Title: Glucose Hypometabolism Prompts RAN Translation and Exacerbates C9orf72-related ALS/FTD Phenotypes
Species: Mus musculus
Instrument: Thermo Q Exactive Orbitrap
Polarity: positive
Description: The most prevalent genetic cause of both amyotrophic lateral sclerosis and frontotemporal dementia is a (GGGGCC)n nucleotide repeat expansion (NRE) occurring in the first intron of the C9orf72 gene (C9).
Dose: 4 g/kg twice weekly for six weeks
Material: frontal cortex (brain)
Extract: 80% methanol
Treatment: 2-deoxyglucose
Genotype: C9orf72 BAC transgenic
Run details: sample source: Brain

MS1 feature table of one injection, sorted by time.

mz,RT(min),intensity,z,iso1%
236.112,10.04,1.8e5,-,-
122.081,10.04,1.6e5,-,-
176.091,10.04,7.6e4,-,-
222.004,10.04,7.6e4,-,-
308.089,10.04,7.5e4,-,-
144.065,10.04,7.0e4,-,-
213.122,10.04,6.8e4,-,-
223.057,10.04,6.1e4,-,-
120.055,10.04,5.9e4,-,-
370.195,10.04,5.2e4,-,-
72.081,10.04,5.2e4,-,-
148.060,10.04,5.0e4,-,-
262.035,10.04,4.8e4,-,-
198.167,10.04,4.7e4,-,-
125.090,10.04,4.4e4,-,-
254.160,10.06,4.4e5,-,-
227.085,10.06,1.4e5,-,-
249.174,10.06,1.1e5,-,-
188.102,10.06,9.6e4,-,-
291.020,10.06,9.1e4,-,-
162.075,10.06,9.0e4,-,-
235.024,10.06,7.6e4,-,-
128.953,10.06,7.0e4,-,-
175.107,10.06,6.4e4,-,-
176.139,10.06,5.9e4,-,-
207.079,10.06,5.8e4,-,-
114.055,10.06,5.6e4,-,-
228.231,10.06,5.2e4,-,-
245.073,10.06,5.0e4,-,-
150.054,10.06,4.2e4,-,-
169.097,10.06,4.1e4,-,-
168.101,10.06,3.9e4,-,-
227.060,10.06,3.5e4,-,-
185.114,10.06,3.3e4,-,-
86.060,10.08,3.5e5,-,-
110.027,10.08,3.2e5,-,-
269.038,10.08,2.7e5,-,-
87.044,10.08,2.5e5,-,-
206.077,10.08,1.7e5,-,-
207.123,10.08,1.5e5,-,-
235.912,10.08,1.1e5,-,-
120.101,10.08,9.7e4,-,-
279.117,10.08,6.6e4,-,-
173.020,10.08,5.8e4,-,-
136.112,10.08,5.3e4,-,-
124.075,10.08,5.2e4,-,-
168.065,10.08,5.1e4,-,-
113.107,10.08,5.1e4,-,-
225.071,10.08,4.8e4,-,-
239.138,10.08,4.7e4,-,-
125.107,10.08,4.6e4,-,-
117.065,10.08,4.2e4,-,-
290.267,10.08,3.9e4,-,-
104.992,10.08,3.7e4,-,-
400.242,10.08,3.7e4,-,-
180.086,10.08,3.5e4,-,-
184.096,10.10,3.9e5,-,-
137.070,10.10,1.4e5,-,-
106.086,10.10,8.9e4,-,-
140.010,10.10,8.6e4,-,-
322.105,10.10,7.7e4,-,-
193.143,10.10,7.6e4,-,-
172.115,10.10,7.4e4,-,-
114.127,10.10,7.4e4,-,-
155.117,10.10,5.3e4,-,-
378.149,10.10,4.9e4,-,-
146.081,10.10,4.7e4,-,-
365.104,10.12,2.5e5,-,-
169.985,10.12,1.8e5,-,-
84.044,10.12,1.6e5,-,-
191.040,10.12,1.5e5,-,-
278.124,10.12,1.3e5,-,-
157.073,10.12,1.2e5,-,-
163.053,10.12,1.2e5,-,-
233.914,10.12,1.0e5,-,-
259.091,10.12,9.7e4,-,-
100.112,10.12,6.6e4,-,-
246.180,10.12,6.6e4,-,-
84.080,10.12,6.1e4,-,-
165.113,10.12,5.5e4,-,-
229.117,10.12,4.7e4,-,-
252.143,10.12,4.4e4,-,-
123.091,10.12,4.3e4,-,-
157.096,10.12,4.2e4,-,-
190.107,10.12,4.2e4,-,-
126.066,10.12,3.7e4,-,-
161.070,10.12,3.6e4,-,-
205.104,10.12,3.5e4,-,-
185.032,10.14,1.8e5,1,15
102.091,10.14,1.4e5,-,-
268.103,10.14,1.0e5,-,-
316.054,10.14,1.0e5,-,-
103.086,10.14,8.4e4,-,-
122.063,10.14,7.9e4,-,-
120.080,10.14,6.9e4,-,-
211.011,10.14,6.6e4,-,-
151.047,10.14,6.2e4,-,-
88.112,10.14,6.2e4,-,-
126.091,10.14,5.5e4,-,-
504.190,10.14,5.4e4,-,-
112.112,10.14,5.3e4,-,-
177.099,10.14,5.2e4,-,-
317.192,10.14,5.2e4,-,-
272.170,10.14,4.9e4,-,-
204.122,10.14,4.5e4,-,-
187.107,10.14,3.9e4,-,-
367.148,10.16,2.3e5,1,25
349.116,10.16,2.2e5,-,-
315.126,10.16,1.3e5,-,-
126.127,10.16,1.2e5,-,-
166.097,10.16,1.1e5,-,-
115.094,10.16,1.1e5,-,-
138.054,10.16,9.1e4,-,-
179.063,10.16,7.5e4,-,-
294.071,10.16,6.3e4,-,-
82.048,10.16,6.1e4,-,-
359.202,10.16,5.1e4,-,-
180.044,10.16,4.6e4,-,-
88.047,10.18,3.8e5,-,-
127.050,10.18,6.0e4,-,-
135.055,10.18,5.5e4,-,-
204.086,10.18,3.0e4,-,-
345.076,10.20,3.1e5,-,-
104.064,10.20,2.2e5,-,-
190.118,10.20,1.6e5,-,-
773.074,10.20,1.5e5,-,-
794.127,10.20,1.2e5,-,-
159.157,10.20,1.1e5,-,-
267.075,10.20,7.5e4,-,-
139.050,10.20,6.5e4,-,-
86.096,10.22,1.8e5,-,-
358.162,10.22,1.7e5,-,-
322.153,10.22,1.2e5,-,-
146.165,10.22,8.8e4,-,-
164.128,10.22,6.9e4,-,-
130.044,10.24,4.8e5,-,-
207.018,10.24,2.7e5,-,-
202.122,10.24,1.5e5,-,-
104.097,10.24,1.0e5,-,-
106.077,10.24,9.8e4,-,-
86.057,10.24,8.7e4,-,-
172.169,10.24,8.2e4,-,-
104.049,10.24,8.2e4,-,-
145.097,10.26,3.7e5,-,-
131.046,10.26,3.3e5,-,-
80.049,10.26,2.5e5,-,-
419.086,10.26,1.4e5,-,-
112.039,10.26,9.6e4,-,-
89.059,10.26,4.4e4,-,-
543.173,10.28,4.5e5,-,-
126.014,10.28,2.9e5,-,-
126.013,10.28,2.8e5,-,-
668.186,10.28,2.1e5,-,-
169.052,10.28,1.8e5,-,-
250.138,10.28,1.5e5,-,-
102.066,10.28,1.5e5,-,-
758.217,10.28,4.4e4,-,-
104.063,10.30,3.3e5,-,-
104.078,10.30,2.8e5,-,-
354.098,10.30,2.5e5,-,-
625.181,10.30,2.3e5,-,-
126.032,10.30,2.2e5,-,-
544.100,10.30,1.4e5,-,-
174.127,10.30,1.2e5,-,-
186.054,10.30,5.7e4,-,-
729.140,10.32,3.5e5,1,31
897.160,10.32,3.1e5,-,-
793.200,10.32,2.0e5,-,-
523.046,10.32,1.9e5,-,-
147.056,10.32,1.8e5,-,-
751.091,10.32,1.8e5,-,-
854.153,10.32,1.7e5,-,-
750.194,10.32,1.3e5,-,-
775.069,10.32,6.8e4,-,-
80.964,10.32,6.7e4,-,-
643.105,10.32,6.0e4,-,-
230.043,10.32,4.0e4,-,-
398.031,10.34,2.5e5,-,-
147.087,10.34,2.2e5,-,-
215.069,10.34,1.7e5,-,-
899.156,10.34,1.2e5,-,-
89.048,10.34,1.0e5,-,-
330.009,10.34,6.2e4,-,-
211.074,10.34,4.0e4,-,-
75.031,10.34,3.2e4,-,-
393.076,10.36,4.4e5,-,-
189.030,10.36,2.0e5,-,-
246.021,10.36,1.9e5,-,-
168.047,10.36,1.4e5,-,-
979.167,10.36,1.1e5,-,-
395.072,10.36,9.1e4,-,-
144.048,10.36,7.3e4,-,-
104.064,10.38,3.5e5,-,-
82.065,10.38,1.7e5,-,-
247.095,10.38,1.3e5,-,-
104.042,10.38,1.2e5,-,-
87.057,10.38,9.1e4,-,-
147.030,10.38,8.8e4,-,-
144.045,10.38,8.1e4,-,-
310.036,10.38,3.6e4,-,-
384.088,10.40,3.7e5,-,-
209.016,10.40,1.5e5,-,-
254.160,10.40,1.4e5,-,-
104.053,10.40,8.8e4,-,-
172.152,10.42,1.1e5,-,-
273.017,10.42,8.6e4,-,-
112.039,10.42,7.1e4,-,-
290.133,10.42,6.8e4,-,-
104.075,10.44,4.6e5,-,-
176.091,10.44,2.8e5,-,-
268.084,10.44,2.1e5,-,-
122.096,10.44,2.0e5,-,-
276.165,10.44,1.3e5,-,-
348.069,10.44,7.4e4,-,-
287.047,10.44,7.0e4,-,-
151.086,10.44,6.8e4,-,-
203.113,10.44,6.2e4,-,-
413.174,10.46,1.2e5,-,-
666.129,10.46,1.1e5,-,-
456.181,10.46,7.6e4,-,-
186.184,10.46,7.3e4,-,-
115.063,10.46,7.0e4,-,-
120.080,10.46,6.4e4,-,-
560.140,10.46,5.4e4,-,-
168.045,10.48,1.6e5,-,-
112.112,10.48,6.7e4,-,-
132.065,10.48,6.4e4,-,-
113.090,10.48,4.2e4,-,-
758.217,10.48,4.0e4,-,-
810.129,10.50,1.0e5,-,-
162.112,10.50,7.5e4,-,-
164.128,10.50,7.4e4,-,-
135.055,10.50,4.5e4,-,-
180.044,10.50,4.5e4,-,-
133.073,10.52,2.7e5,-,-
332.094,10.52,1.5e5,-,-
233.914,10.52,1.4e5,-,-
205.118,10.52,9.7e4,-,-
152.070,10.52,8.9e4,-,-
201.015,10.52,8.1e4,-,-
201.053,10.52,7.6e4,-,-
189.086,10.52,6.8e4,-,-
163.977,10.52,5.6e4,-,-
312.117,10.52,4.7e4,-,-
87.046,10.52,4.6e4,-,-
147.089,10.52,4.2e4,-,-
290.268,10.52,3.6e4,-,-
84.044,10.54,3.9e5,-,-
195.122,10.54,2.0e5,-,-
132.081,10.54,1.6e5,-,-
132.071,10.54,1.5e5,-,-
504.190,10.54,8.6e4,-,-
247.128,10.54,8.5e4,-,-
258.074,10.54,6.9e4,-,-
97.076,10.54,5.7e4,-,-
109.076,10.54,5.5e4,-,-
127.050,10.54,4.8e4,-,-
225.053,10.54,4.3e4,-,-
136.075,10.56,9.0e4,-,-
265.084,10.56,8.7e4,-,-
219.108,10.56,5.2e4,-,-
73.788,10.56,5.0e4,-,-
167.045,10.56,4.7e4,-,-
137.107,10.56,4.6e4,-,-
119.060,10.56,4.6e4,-,-
182.047,10.56,4.4e4,-,-
140.070,10.56,4.4e4,-,-
132.085,10.56,4.0e4,-,-
217.129,10.56,3.4e4,-,-
108.080,10.58,1.2e5,-,-
116.034,10.58,8.3e4,-,-
389.238,10.58,7.7e4,-,-
168.076,10.58,6.0e4,-,-
119.058,10.58,5.6e4,-,-
124.112,10.58,4.5e4,-,-
157.133,10.58,4.4e4,-,-
180.101,10.58,3.4e4,-,-
134.057,10.58,3.1e4,-,-
235.912,10.60,1.1e5,-,-
206.077,10.60,1.1e5,-,-
193.143,10.60,7.3e4,-,-
329.192,10.60,6.6e4,-,-
155.042,10.60,6.3e4,-,-
157.060,10.60,6.3e4,-,-
164.081,10.60,5.5e4,-,-
329.148,10.60,5.3e4,-,-
245.073,10.60,4.4e4,-,-
139.017,10.60,4.3e4,-,-
596.074,10.60,4.0e4,-,-
247.152,10.60,3.4e4,-,-
222.054,10.62,4.3e5,-,-
522.201,10.62,2.2e5,1,20
132.071,10.62,1.8e5,-,-
291.154,10.62,1.7e5,-,-
161.128,10.62,1.5e5,-,-
236.123,10.62,1.3e5,-,-
175.107,10.62,1.0e5,-,-
169.985,10.62,8.1e4,-,-
145.985,10.62,6.4e4,-,-
789.127,10.62,6.4e4,-,-
204.133,10.62,5.5e4,-,-
153.065,10.62,5.1e4,-,-
138.066,10.62,4.9e4,-,-
189.098,10.62,4.7e4,-,-
163.071,10.62,4.4e4,-,-
118.064,10.62,3.9e4,-,-
216.160,10.62,3.3e4,-,-
228.110,10.64,2.9e5,-,-
117.065,10.64,2.1e5,-,-
181.108,10.64,2.0e5,-,-
438.200,10.64,1.5e5,-,-
124.058,10.64,1.1e5,-,-
209.103,10.64,9.6e4,-,-
686.096,10.64,8.9e4,-,-
99.055,10.64,8.0e4,-,-
73.789,10.64,7.8e4,-,-
122.060,10.64,5.0e4,-,-
126.091,10.64,4.9e4,-,-
122.071,10.64,4.6e4,-,-
265.069,10.64,4.4e4,-,-
157.097,10.64,4.4e4,-,-
224.185,10.64,4.1e4,-,-
156.101,10.64,3.9e4,-,-
180.076,10.64,3.3e4,-,-
147.061,10.64,3.2e4,-,-
249.095,10.66,2.8e5,1,10
527.156,10.66,1.6e5,1,22
207.123,10.66,1.3e5,-,-
248.112,10.66,9.4e4,-,-
100.112,10.66,7.5e4,-,-
212.148,10.66,6.4e4,-,-
152.081,10.66,5.1e4,-,-
123.091,10.66,4.8e4,-,-
288.064,10.66,4.0e4,-,-
108.068,10.66,3.7e4,-,-
291.117,10.66,3.5e4,-,-
162.054,10.66,3.2e4,-,-
206.113,10.68,2.2e5,-,-
146.081,10.68,1.4e5,-,-
228.097,10.68,9.8e4,-,-
150.076,10.68,7.2e4,-,-
172.169,10.68,6.1e4,-,-
82.048,10.68,5.9e4,-,-
879.168,10.68,4.6e4,-,-
144.101,10.68,4.5e4,-,-
170.080,10.68,4.3e4,-,-
442.168,10.68,3.7e4,-,-
130.122,10.68,3.4e4,-,-
115.050,10.68,3.1e4,-,-
198.052,10.70,4.5e5,-,-
431.117,10.70,2.6e5,-,-
124.075,10.70,6.8e4,-,-
169.096,10.70,6.0e4,-,-
301.186,10.70,5.1e4,-,-
140.010,10.70,4.8e4,-,-
217.060,10.70,4.0e4,-,-
168.101,10.70,3.4e4,-,-
220.081,10.70,3.3e4,-,-
288.118,10.72,2.2e5,-,-
272.170,10.72,9.9e4,-,-
195.002,10.72,8.6e4,-,-
289.034,10.72,7.9e4,-,-
254.018,10.72,7.3e4,-,-
323.143,10.72,5.9e4,-,-
205.060,10.72,5.7e4,-,-
173.020,10.72,5.7e4,-,-
97.039,10.72,5.1e4,-,-
275.123,10.72,5.1e4,-,-
113.090,10.72,4.6e4,-,-
304.174,10.72,4.3e4,-,-
369.198,10.72,3.2e4,-,-
218.149,10.74,3.1e5,-,-
132.080,10.74,1.6e5,-,-
103.086,10.74,1.4e5,-,-
120.101,10.74,1.1e5,-,-
231.064,10.74,1.0e5,-,-
453.099,10.74,9.0e4,-,-
170.096,10.74,8.6e4,-,-
294.039,10.74,7.8e4,-,-
129.102,10.74,5.3e4,-,-
251.184,10.74,5.1e4,-,-
213.123,10.74,4.8e4,-,-
319.039,10.74,3.6e4,-,-
207.076,10.74,3.0e4,-,-
332.560,10.76,2.2e5,-,-
320.036,10.76,1.6e5,-,-
303.050,10.76,1.4e5,-,-
164.091,10.76,1.2e5,-,-
250.092,10.76,1.0e5,-,-
186.123,10.76,8.6e4,-,-
228.195,10.76,6.6e4,-,-
473.118,10.76,6.5e4,-,-
318.176,10.76,6.0e4,-,-
305.048,10.76,5.0e4,-,-
337.078,10.76,4.6e4,-,-
231.133,10.76,3.9e4,-,-
213.159,10.76,3.8e4,-,-
182.081,10.76,3.4e4,-,-
168.122,10.78,1.9e5,-,-
185.103,10.78,1.7e5,-,-
